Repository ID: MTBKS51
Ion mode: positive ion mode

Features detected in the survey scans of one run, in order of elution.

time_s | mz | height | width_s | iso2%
923 | 489.397 | 9.0e1 | 4 | -
923 | 487.371 | 7.2e1 | 9 | -
923 | 380.325 | 6.6e1 | 14 | -
923 | 624.628 | 6.0e1 | 7 | -
923 | 746.567 | 5.9e1 | 3 | -
923 | 286.903 | 4.9e1 | 10 | -
923 | 533.377 | 4.5e1 | 4 | -
923 | 513.508 | 3.7e1 | 7 | -
923 | 243.882 | 1.3e2 | 26 | -
923 | 494.458 | 1.3e2 | 32 | -
923 | 410.350 | 1.1e2 | 7 | -
923 | 284.907 | 1.1e2 | 50 | -
923 | 498.396 | 9.3e1 | 3 | -
923 | 464.408 | 7.0e1 | 8 | -
923 | 433.344 | 6.1e1 | 14 | -
923 | 461.377 | 6.0e1 | 7 | -
923 | 149.952 | 5.6e1 | 3 | -
923 | 101.009 | 5.3e1 | 34 | -
923 | 282.273 | 4.7e1 | 39 | -
923 | 621.607 | 4.6e1 | 6 | -
923 | 457.341 | 4.6e1 | 8 | -
923 | 355.286 | 3.2e1 | 5 | -
924 | 580.573 | 9.6e1 | 6 | -
924 | 505.440 | 9.1e1 | 10 | -
924 | 558.487 | 8.1e1 | 10 | -
924 | 487.382 | 7.9e1 | 6 | -
924 | 565.520 | 7.6e1 | 4 | -
924 | 544.473 | 7.0e1 | 18 | -
924 | 553.540 | 6.0e1 | 5 | -
924 | 425.374 | 5.4e1 | 4 | -
924 | 101.507 | 5.0e1 | 40 | -
924 | 474.375 | 5.0e1 | 2 | -
924 | 635.616 | 4.9e1 | 15 | -
924 | 448.376 | 3.7e1 | 4 | -
924 | 730.557 | 3.7e1 | 7 | -
924 | 466.413 | 1.2e2 | 9 | -
924 | 506.463 | 1.1e2 | 14 | -
924 | 540.437 | 7.8e1 | 11 | -
924 | 558.478 | 7.6e1 | 7 | -
924 | 602.547 | 7.5e1 | 11 | -
924 | 490.423 | 6.8e1 | 7 | -
924 | 497.476 | 6.4e1 | 9 | -
924 | 630.587 | 5.5e1 | 8 | -
925 | 523.485 | 7.8e1 | 6 | -
925 | 588.530 | 7.8e1 | 7 | -
925 | 517.438 | 7.8e1 | 4 | -
925 | 612.529 | 6.1e1 | 8 | -
925 | 593.565 | 5.4e1 | 5 | -
925 | 747.553 | 3.7e1 | 6 | -
925 | 661.639 | 3.0e1 | 4 | -
925 | 174.955 | 3.0e1 | 3 | -
925 | 532.468 | 1.1e2 | 5 | -
925 | 542.436 | 1.1e2 | 11 | -
925 | 563.522 | 9.5e1 | 10 | -
925 | 477.403 | 9.2e1 | 11 | -
925 | 549.508 | 9.1e1 | 5 | -
925 | 503.427 | 8.7e1 | 5 | -
925 | 422.360 | 8.1e1 | 25 | -
925 | 511.493 | 7.7e1 | 13 | -
925 | 577.542 | 7.3e1 | 3 | -
925 | 499.397 | 5.8e1 | 5 | -
925 | 488.405 | 5.7e1 | 4 | -
925 | 589.530 | 5.3e1 | 5 | -
925 | 462.396 | 4.5e1 | 8 | -
925 | 542.546 | 3.7e1 | 5 | -
925 | 156.989 | 3.7e1 | 4 | -
925 | 434.353 | 3.3e1 | 3 | -
926 | 550.519 | 1.3e2 | 16 | -
926 | 546.491 | 1.0e2 | 18 | -
926 | 491.425 | 7.9e1 | 9 | -
926 | 624.615 | 6.5e1 | 4 | -
926 | 703.537 | 5.3e1 | 8 | -
926 | 700.558 | 4.2e1 | 3 | -
926 | 512.408 | 8.8e1 | 10 | -
926 | 571.464 | 7.9e1 | 6 | -
926 | 502.414 | 7.0e1 | 16 | -
926 | 591.551 | 6.6e1 | 5 | -
926 | 473.366 | 6.6e1 | 3 | -
926 | 678.676 | 4.8e1 | 7 | -
926 | 790.580 | 4.6e1 | 3 | -
926 | 412.366 | 3.7e1 | 4 | -
927 | 598.496 | 8.3e1 | 7 | -
927 | 483.447 | 7.5e1 | 4 | -
927 | 436.376 | 7.0e1 | 16 | -
927 | 357.255 | 6.0e1 | 8 | -
927 | 415.299 | 4.5e1 | 6 | -
927 | 431.333 | 4.2e1 | 8 | -
927 | 351.273 | 4.1e1 | 9 | -
927 | 448.369 | 3.9e1 | 5 | -
927 | 597.608 | 3.2e1 | 3 | -
927 | 524.508 | 1.2e2 | 12 | -
927 | 509.472 | 9.7e1 | 29 | -
927 | 223.986 | 9.4e1 | 16 | -
927 | 505.443 | 8.4e1 | 6 | -
927 | 525.504 | 6.7e1 | 6 | -
927 | 582.582 | 6.3e1 | 3 | -
927 | 650.647 | 5.3e1 | 4 | -
927 | 688.664 | 4.7e1 | 8 | -
927 | 568.473 | 4.5e1 | 7 | -
927 | 652.667 | 4.4e1 | 5 | -
927 | 533.370 | 4.1e1 | 4 | -
927 | 595.489 | 3.6e1 | 4 | -
928 | 658.508 | 1.1e2 | 14 | -
928 | 477.408 | 1.0e2 | 6 | -
928 | 483.454 | 8.1e1 | 13 | -
928 | 539.522 | 6.9e1 | 9 | -
928 | 619.582 | 5.3e1 | 3 | -
928 | 664.660 | 4.8e1 | 5 | -
928 | 471.356 | 3.9e1 | 4 | -
928 | 690.683 | 3.7e1 | 3 | -
928 | 553.429 | 3.5e1 | 8 | -
928 | 707.477 | 3.4e1 | 3 | -
928 | 584.613 | 3.3e1 | 4 | -
928 | 480.437 | 1.2e2 | 13 | -
928 | 592.572 | 9.0e1 | 4 | -
928 | 490.429 | 7.9e1 | 4 | -
928 | 537.503 | 7.9e1 | 14 | -
928 | 145.955 | 7.4e1 | 38 | -
928 | 544.476 | 7.1e1 | 5 | -
928 | 379.303 | 6.3e1 | 10 | -
928 | 165.989 | 5.5e1 | 23 | -
928 | 494.811 | 5.3e1 | 5 | -
928 | 146.981 | 5.3e1 | 22 | -
928 | 700.539 | 4.7e1 | 3 | -
928 | 351.265 | 3.9e1 | 6 | -
928 | 747.569 | 3.8e1 | 4 | -
928 | 686.635 | 3.8e1 | 3 | -
928 | 704.688 | 3.5e1 | 4 | -
928 | 244.883 | 3.1e1 | 9 | -
929 | 182.959 | 1.0e2 | 7 | -
929 | 620.600 | 8.9e1 | 9 | -
929 | 527.425 | 8.5e1 | 8 | -
929 | 567.552 | 5.3e1 | 3 | -
929 | 790.590 | 4.7e1 | 6 | -
929 | 500.510 | 4.2e1 | 9 | -
929 | 651.638 | 3.8e1 | 4 | -
929 | 467.419 | 9.2e1 | 9 | -
929 | 461.370 | 8.0e1 | 24 | -
929 | 425.372 | 6.5e1 | 7 | -
929 | 429.317 | 5.4e1 | 7 | -
929 | 597.472 | 4.3e1 | 5 | -
929 | 629.481 | 3.7e1 | 4 | -
929 | 395.333 | 3.4e1 | 10 | -
930 | 580.566 | 1.1e2 | 8 | -
930 | 582.571 | 8.3e1 | 3 | -
930 | 513.417 | 7.8e1 | 9 | -
930 | 498.496 | 7.1e1 | 7 | -
930 | 464.411 | 5.8e1 | 3 | -
930 | 488.386 | 5.1e1 | 4 | -
930 | 625.636 | 3.8e1 | 5 | -
931 | 596.598 | 7.7e1 | 5 | -
931 | 557.453 | 7.1e1 | 8 | -
931 | 461.379 | 6.5e1 | 5 | -
931 | 609.601 | 5.9e1 | 21 | -
931 | 545.472 | 5.7e1 | 9 | -
931 | 426.376 | 4.5e1 | 4 | -
931 | 489.323 | 4.4e1 | 7 | -
931 | 504.438 | 9.7e1 | 7 | -
931 | 485.380 | 8.8e1 | 21 | -
931 | 503.422 | 8.6e1 | 4 | -
931 | 515.410 | 8.0e1 | 10 | -
931 | 543.444 | 8.0e1 | 5 | -
931 | 497.467 | 7.6e1 | 5 | -
931 | 571.471 | 7.5e1 | 6 | -
931 | 469.436 | 7.4e1 | 4 | -
931 | 484.481 | 7.1e1 | 15 | -
931 | 517.444 | 7.1e1 | 5 | -
931 | 408.356 | 6.9e1 | 16 | -
931 | 561.499 | 6.5e1 | 14 | -
931 | 616.459 | 6.5e1 | 10 | -
931 | 457.344 | 6.2e1 | 5 | -
931 | 624.642 | 5.4e1 | 3 | -
931 | 431.324 | 5.2e1 | 4 | -
931 | 601.526 | 5.1e1 | 4 | -
931 | 339.272 | 4.1e1 | 5 | -
931 | 367.315 | 3.9e1 | 3 | -
931 | 368.304 | 3.2e1 | 6 | -
932 | 606.581 | 9.8e1 | 6 | -
932 | 456.438 | 5.6e1 | 12 | -
932 | 744.555 | 4.7e1 | 7 | -
932 | 676.674 | 4.2e1 | 4 | -
932 | 174.960 | 3.9e1 | 7 | -
932 | 704.515 | 3.6e1 | 6 | -
932 | 354.286 | 3.6e1 | 6 | -
932 | 715.502 | 3.1e1 | 3 | -
932 | 608.600 | 9.4e1 | 8 | -
932 | 487.383 | 7.9e1 | 6 | -
932 | 411.352 | 7.1e1 | 14 | -
932 | 554.444 | 6.4e1 | 6 | -
932 | 271.270 | 6.3e1 | 9 | -
932 | 703.539 | 5.1e1 | 8 | -
932 | 363.272 | 4.4e1 | 3 | -
932 | 583.482 | 4.2e1 | 5 | -
932 | 651.657 | 3.5e1 | 12 | -
932 | 217.102 | 3.0e1 | 8 | -
933 | 556.458 | 1.0e2 | 6 | -
933 | 551.512 | 9.0e1 | 8 | -
933 | 526.530 | 8.9e1 | 5 | -
933 | 602.541 | 8.4e1 | 4 | -
933 | 634.617 | 8.1e1 | 22 | -
933 | 577.539 | 6.7e1 | 4 | -
933 | 582.492 | 5.6e1 | 5 | -
933 | 525.405 | 4.3e1 | 6 | -
933 | 690.682 | 4.2e1 | 3 | -
933 | 645.603 | 3.9e1 | 4 | -
933 | 560.501 | 1.1e2 | 11 | -
933 | 512.511 | 8.3e1 | 27 | -
933 | 436.375 | 7.3e1 | 4 | -
933 | 619.454 | 6.3e1 | 5 | -
933 | 409.344 | 5.7e1 | 6 | -
933 | 555.558 | 3.7e1 | 4 | -
934 | 556.443 | 9.8e1 | 13 | -
934 | 512.411 | 9.6e1 | 5 | -
934 | 521.475 | 9.1e1 | 4 | -
934 | 551.520 | 8.6e1 | 7 | -
934 | 565.528 | 7.9e1 | 8 | -
934 | 582.584 | 7.2e1 | 3 | -
934 | 391.286 | 7.1e1 | 9 | -
934 | 616.569 | 6.8e1 | 4 | -
934 | 471.356 | 6.1e1 | 4 | -
934 | 650.646 | 6.1e1 | 4 | -
934 | 273.166 | 4.6e1 | 12 | -
934 | 671.578 | 4.5e1 | 6 | -
934 | 256.913 | 3.1e1 | 7 | -
934 | 417.327 | 3.0e1 | 3 | -
934 | 532.476 | 1.1e2 | 13 | -
934 | 435.362 | 8.2e1 | 4 | -
934 | 379.303 | 6.9e1 | 4 | -
934 | 380.324 | 6.4e1 | 6 | -
934 | 644.610 | 5.6e1 | 9 | -
934 | 407.333 | 4.8e1 | 13 | -
934 | 513.507 | 4.7e1 | 9 | -
934 | 415.302 | 4.5e1 | 5 | -
934 | 286.909 | 4.4e1 | 4 | -
934 | 398.366 | 3.1e1 | 6 | -
935 | 542.430 | 9.6e1 | 5 | -
935 | 620.598 | 9.1e1 | 7 | -
935 | 473.364 | 8.0e1 | 10 | -
935 | 511.497 | 7.4e1 | 7 | -
935 | 525.500 | 7.3e1 | 5 | -
935 | 597.499 | 5.6e1 | 8 | -
935 | 413.364 | 3.8e1 | 2 | -
935 | 584.593 | 3.4e1 | 6 | -
935 | 322.289 | 3.1e1 | 5 | -
935 | 581.572 | 6.7e1 | 7 | -
935 | 488.394 | 5.1e1 | 3 | -
935 | 674.648 | 4.9e1 | 13 | -
935 | 412.368 | 3.8e1 | 6 | -
935 | 149.956 | 3.5e1 | 5 | -
935 | 500.515 | 3.0e1 | 8 | -
936 | 552.541 | 1.3e2 | 9 | -
936 | 746.555 | 7.6e1 | 20 | -
936 | 646.617 | 7.4e1 | 5 | -
936 | 589.522 | 7.1e1 | 6 | -
936 | 541.442 | 5.9e1 | 5 | -
936 | 717.549 | 4.7e1 | 5 | -
936 | 623.500 | 4.1e1 | 6 | -
936 | 678.253 | 4.0e1 | 11 | -
936 | 617.439 | 3.8e1 | 6 | -
936 | 395.339 | 3.2e1 | 4 | -
936 | 535.492 | 1.0e2 | 19 | -
936 | 531.452 | 9.5e1 | 4 | -
936 | 407.325 | 7.3e1 | 8 | -
936 | 456.439 | 5.3e1 | 11 | -
936 | 453.781 | 4.8e1 | 16 | -
936 | 663.648 | 4.8e1 | 9 | -
936 | 393.310 | 4.2e1 | 7 | -
937 | 568.571 | 8.5e1 | 4 | -
937 | 464.409 | 8.4e1 | 8 | -
937 | 223.984 | 7.8e1 | 7 | -
937 | 644.598 | 7.6e1 | 6 | -
937 | 462.385 | 6.2e1 | 8 | -
937 | 291.250 | 4.5e1 | 4 | -
937 | 286.902 | 4.4e1 | 5 | -
937 | 420.349 | 3.9e1 | 13 | -
937 | 696.623 | 3.7e1 | 5 | -
937 | 566.556 | 1.2e2 | 4 | -
937 | 529.428 | 1.2e2 | 15 | -
937 | 586.488 | 1.1e2 | 7 | -
937 | 503.423 | 9.1e1 | 6 | -
937 | 602.556 | 8.5e1 | 5 | -
937 | 516.429 | 7.6e1 | 6 | -
937 | 397.336 | 6.2e1 | 7 | -
937 | 514.419 | 6.0e1 | 6 | -
937 | 460.373 | 5.1e1 | 5 | -
937 | 349.274 | 4.8e1 | 7 | -
937 | 539.427 | 4.0e1 | 5 | -
937 | 714.572 | 3.5e1 | 2 | -
937 | 368.291 | 3.4e1 | 4 | -
938 | 410.348 | 1.2e2 | 11 | -
938 | 618.586 | 9.9e1 | 9 | -
938 | 447.356 | 9.5e1 | 19 | -
938 | 467.412 | 9.0e1 | 8 | -
938 | 501.398 | 8.4e1 | 13 | -
938 | 517.435 | 8.4e1 | 3 | -
938 | 676.659 | 5.2e1 | 4 | -
938 | 375.262 | 3.6e1 | 4 | -
938 | 417.317 | 3.0e1 | 4 | -
938 | 466.418 | 1.2e2 | 14 | -
938 | 531.436 | 1.1e2 | 5 | -
938 | 593.575 | 7.2e1 | 5 | -
938 | 643.555 | 4.9e1 | 5 | -
938 | 630.472 | 4.9e1 | 5 | -
938 | 658.619 | 4.7e1 | 5 | -
938 | 751.520 | 4.7e1 | 7 | -
938 | 395.333 | 4.2e1 | 4 | -
938 | 494.799 | 4.1e1 | 3 | -
938 | 542.564 | 3.4e1 | 4 | -
938 | 688.673 | 3.3e1 | 4 | -
938 | 791.598 | 3.0e1 | 3 | -
939 | 622.613 | 1.1e2 | 4 | -
939 | 533.476 | 8.8e1 | 13 | -
939 | 530.452 | 8.5e1 | 11 | -
939 | 499.392 | 8.4e1 | 5 | -
939 | 543.438 | 7.4e1 | 5 | -
939 | 631.585 | 4.9e1 | 6 | -
939 | 790.578 | 4.8e1 | 7 | -
939 | 371.268 | 4.3e1 | 6 | -
939 | 514.524 | 3.8e1 | 5 | -
939 | 716.693 | 3.7e1 | 8 | -
939 | 666.577 | 3.5e1 | 4 | -
939 | 580.568 | 1.3e2 | 5 | -
939 | 481.435 | 9.9e1 | 12 | -
939 | 563.517 | 9.6e1 | 4 | -
939 | 145.953 | 5.3e1 | 10 | -
939 | 427.381 | 4.9e1 | 4 | -
939 | 446.338 | 4.8e1 | 5 | -
939 | 533.358 | 4.7e1 | 6 | -
939 | 336.291 | 3.8e1 | 20 | -
939 | 706.700 | 3.1e1 | 3 | -
940 | 574.516 | 1.1e2 | 4 | -
940 | 504.440 | 9.0e1 | 4 | -
940 | 547.487 | 8.4e1 | 9 | -
940 | 478.419 | 7.9e1 | 11 | -
940 | 425.366 | 7.0e1 | 10 | -
940 | 436.370 | 6.7e1 | 7 | -
940 | 612.543 | 6.1e1 | 4 | -
940 | 146.979 | 5.2e1 | 10 | -
940 | 469.341 | 4.8e1 | 4 | -
940 | 730.562 | 4.5e1 | 6 | -
940 | 103.956 | 3.7e1 | 29 | -
940 | 542.438 | 9.9e1 | 11 | -
940 | 438.381 | 9.6e1 | 14 | -
940 | 463.392 | 9.6e1 | 6 | -
940 | 497.469 | 8.1e1 | 4 | -
940 | 610.612 | 8.1e1 | 7 | -
940 | 533.466 | 7.9e1 | 8 | -
940 | 591.549 | 6.3e1 | 7 | -
940 | 540.431 | 6.0e1 | 11 | -
940 | 569.574 | 3.4e1 | 6 | -
940 | 472.470 | 3.4e1 | 7 | -
940 | 745.572 | 3.0e1 | 5 | -
941 | 512.406 | 9.1e1 | 5 | -
941 | 525.395 | 4.4e1 | 5 | -
941 | 302.894 | 3.3e1 | 4 | -
941 | 644.486 | 6.5e1 | 12 | -
941 | 384.345 | 5.6e1 | 11 | -
941 | 407.336 | 5.4e1 | 6 | -
941 | 747.556 | 4.4e1 | 5 | -
941 | 674.486 | 4.3e1 | 5 | -
941 | 499.489 | 3.4e1 | 9 | -
942 | 478.426 | 9.8e1 | 24 | -
942 | 396.329 | 8.9e1 | 38 | -
942 | 543.445 | 8.2e1 | 5 | -
942 | 678.669 | 6.4e1 | 4 | -
942 | 555.450 | 6.0e1 | 6 | -
942 | 556.449 | 1.2e2 | 7 | -
942 | 498.393 | 1.1e2 | 31 | -
942 | 587.493 | 9.3e1 | 6 | -
942 | 512.513 | 8.4e1 | 8 | -
942 | 366.310 | 6.9e1 | 5 | -
942 | 597.487 | 5.3e1 | 4 | -
942 | 145.956 | 4.9e1 | 16 | -
942 | 703.535 | 4.4e1 | 3 | -
942 | 653.558 | 3.9e1 | 5 | -
942 | 373.247 | 3.7e1 | 4 | -
943 | 454.369 | 1.2e2 | 4 | -
943 | 517.429 | 1.2e2 | 5 | -
943 | 546.486 | 1.2e2 | 6 | -
943 | 453.399 | 9.2e1 | 24 | -
943 | 616.563 | 9.0e1 | 10 | -
943 | 421.340 | 8.4e1 | 3 | -
943 | 499.398 | 8.3e1 | 4 | -
943 | 391.283 | 7.0e1 | 5 | -
943 | 409.337 | 6.4e1 | 5 | -
943 | 676.663 | 6.2e1 | 2 | -
943 | 397.333 | 5.9e1 | 8 | -
943 | 658.635 | 4.8e1 | 7 | -
943 | 630.466 | 4.8e1 | 4 | -
943 | 672.640 | 4.7e1 | 4 | -
943 | 371.276 | 4.6e1 | 4 | -
943 | 716.526 | 4.5e1 | 2 | -
943 | 688.659 | 4.4e1 | 7 | -
943 | 549.497 | 1.2e2 | 14 | -
943 | 477.406 | 1.1e2 | 11 | -
943 | 491.422 | 1.0e2 | 17 | -
943 | 509.471 | 1.0e2 | 12 | -
943 | 489.407 | 9.7e1 | 4 | -
943 | 498.490 | 9.2e1 | 21 | -
943 | 513.409 | 8.9e1 | 14 | -
